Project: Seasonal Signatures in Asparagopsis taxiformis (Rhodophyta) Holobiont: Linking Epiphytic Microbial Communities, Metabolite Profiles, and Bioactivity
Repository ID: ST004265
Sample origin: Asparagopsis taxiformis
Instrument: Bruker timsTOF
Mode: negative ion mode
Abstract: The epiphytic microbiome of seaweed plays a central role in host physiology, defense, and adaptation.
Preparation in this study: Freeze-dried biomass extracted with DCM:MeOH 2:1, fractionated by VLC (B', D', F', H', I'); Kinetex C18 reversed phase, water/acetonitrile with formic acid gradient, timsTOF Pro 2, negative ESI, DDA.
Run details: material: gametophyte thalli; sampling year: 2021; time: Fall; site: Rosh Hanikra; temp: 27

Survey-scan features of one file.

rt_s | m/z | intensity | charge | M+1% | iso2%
489 | 347.051 | 8.3e3 | - | - | -
493 | 451.207 | 9.5e3 | 1 | 26 | 97
493 | 489.182 | 8.6e3 | 1 | 22 | 28
495 | 253.217 | 9.3e5 | 1 | 18 | 2
495 | 286.740 | 1.2e4 | - | - | -
497 | 205.160 | 2.1e5 | 1 | 14 | -
497 | 722.570 | 1.3e4 | - | - | -
497 | 724.568 | 1.1e4 | - | - | -
497 | 720.571 | 1.0e4 | - | - | -
498 | 652.529 | 1.1e4 | - | - | -
498 | 650.530 | 8.4e3 | - | - | -
502 | 291.197 | 2.2e4 | 1 | 22 | -
502 | 281.249 | 1.2e4 | 1 | 22 | -
503 | 126.905 | 6.4e5 | - | - | -
503 | 535.169 | 1.5e4 | 1 | 24 | 36
503 | 499.192 | 9.9e3 | 1 | 23 | -
506 | 303.233 | 1.2e5 | 1 | 22 | -
508 | 241.217 | 6.3e5 | 1 | 16 | 1
511 | 414.906 | 1.9e4 | - | - | -
512 | 279.233 | 3.3e5 | 1 | 19 | -
512 | 353.306 | 2.3e4 | 1 | 24 | -
512 | 800.480 | 8.3e3 | - | - | -
515 | 341.306 | 1.3e4 | 1 | 25 | -
518 | 301.217 | 5.4e4 | 1 | 21 | -
518 | 638.824 | 8.1e3 | 1 | 27 | 67
520 | 439.306 | 1.4e4 | 1 | 29 | -
522 | 477.304 | 9.4e3 | - | - | -
523 | 465.304 | 1.8e4 | 1 | 32 | -
525 | 267.233 | 8.6e4 | 1 | 18 | -
526 | 352.322 | 1.7e4 | - | - | -
526 | 412.343 | 1.7e4 | - | - | -
526 | 669.457 | 1.5e4 | 1 | 45 | -
526 | 351.290 | 1.1e4 | 1 | 29 | -
529 | 690.283 | 1.2e4 | 1 | 31 | -
531 | 554.803 | 6.9e4 | 1 | 16 | 64
531 | 305.249 | 6.6e4 | 1 | 24 | -
531 | 552.805 | 4.6e4 | 1 | 16 | -
531 | 479.320 | 4.5e4 | 1 | 32 | 12
531 | 550.807 | 1.2e4 | - | - | -
531 | 558.800 | 1.1e4 | - | - | -
536 | 255.254 | 2.0e6 | 1 | 2 | -
536 | 255.712 | 1.8e5 | 1 | 4 | -
536 | 255.689 | 1.2e5 | - | - | -
536 | 511.473 | 1.2e5 | 1 | 35 | 7
536 | 255.702 | 9.9e4 | - | - | -
536 | 255.470 | 9.4e4 | - | - | -
536 | 255.459 | 8.8e4 | 3 | 25 | -
536 | 533.455 | 7.2e4 | 1 | 33 | 7
536 | 255.497 | 5.2e4 | 2 | 30 | -
536 | 255.585 | 4.4e4 | - | - | -
536 | 255.603 | 3.9e4 | - | - | -
536 | 439.171 | 3.1e4 | 1 | 21 | -
536 | 255.658 | 3.1e4 | 2 | 48 | -
536 | 255.621 | 3.1e4 | 3 | 59 | -
536 | 663.505 | 3.0e4 | 1 | 52 | 17
536 | 255.674 | 3.0e4 | - | - | -
536 | 561.438 | 2.5e4 | 1 | 47 | 15
536 | 337.237 | 1.9e4 | 1 | 22 | -
536 | 256.143 | 1.8e4 | - | - | -
536 | 355.158 | 1.4e4 | - | - | -
536 | 256.463 | 1.2e4 | - | - | -
536 | 273.244 | 9.4e3 | - | - | -
536 | 256.503 | 9.2e3 | - | - | -
536 | 256.552 | 8.7e3 | - | - | -
538 | 255.233 | 1.9e7 | 1 | 30 | 3
538 | 585.528 | 1.8e5 | 1 | 43 | 12
538 | 443.242 | 4.5e4 | 1 | 33 | 46
538 | 255.531 | 3.1e4 | - | - | -
538 | 255.639 | 2.9e4 | - | - | -
538 | 729.625 | 2.1e4 | 1 | 55 | 23
538 | 255.941 | 2.0e4 | - | - | -
538 | 255.824 | 1.9e4 | 3 | 79 | -
538 | 256.044 | 1.8e4 | - | - | -
538 | 255.875 | 1.8e4 | - | - | -
538 | 255.753 | 1.8e4 | - | - | -
538 | 896.542 | 1.6e4 | 1 | 47 | -
538 | 323.221 | 1.5e4 | 1 | 18 | -
538 | 335.160 | 1.5e4 | - | - | -
538 | 256.016 | 1.5e4 | - | - | -
538 | 256.025 | 1.5e4 | - | - | -
538 | 337.158 | 1.4e4 | - | - | -
538 | 255.928 | 1.4e4 | - | - | -
538 | 256.098 | 1.3e4 | - | - | -
538 | 549.383 | 1.0e4 | - | - | -
538 | 295.226 | 9.9e3 | - | - | -
538 | 621.405 | 9.5e3 | 1 | 46 | 21
540 | 461.364 | 1.3e4 | - | - | -
540 | 255.611 | 1.2e4 | - | - | -
541 | 355.322 | 7.0e5 | 1 | 22 | 3
541 | 493.336 | 1.1e4 | - | - | -
547 | 303.233 | 7.5e4 | 1 | 22 | -
547 | 331.264 | 1.1e4 | - | - | -
547 | 353.306 | 8.5e3 | 1 | 27 | -
549 | 281.249 | 5.2e6 | 1 | 19 | 2
549 | 655.421 | 1.0e5 | 1 | 44 | 9
549 | 611.543 | 4.9e4 | 1 | 48 | 13
549 | 691.397 | 1.9e4 | 1 | 37 | 32
549 | 563.398 | 1.4e4 | 1 | 38 | -
549 | 331.056 | 8.1e3 | - | - | -
551 | 295.264 | 1.7e4 | - | - | -
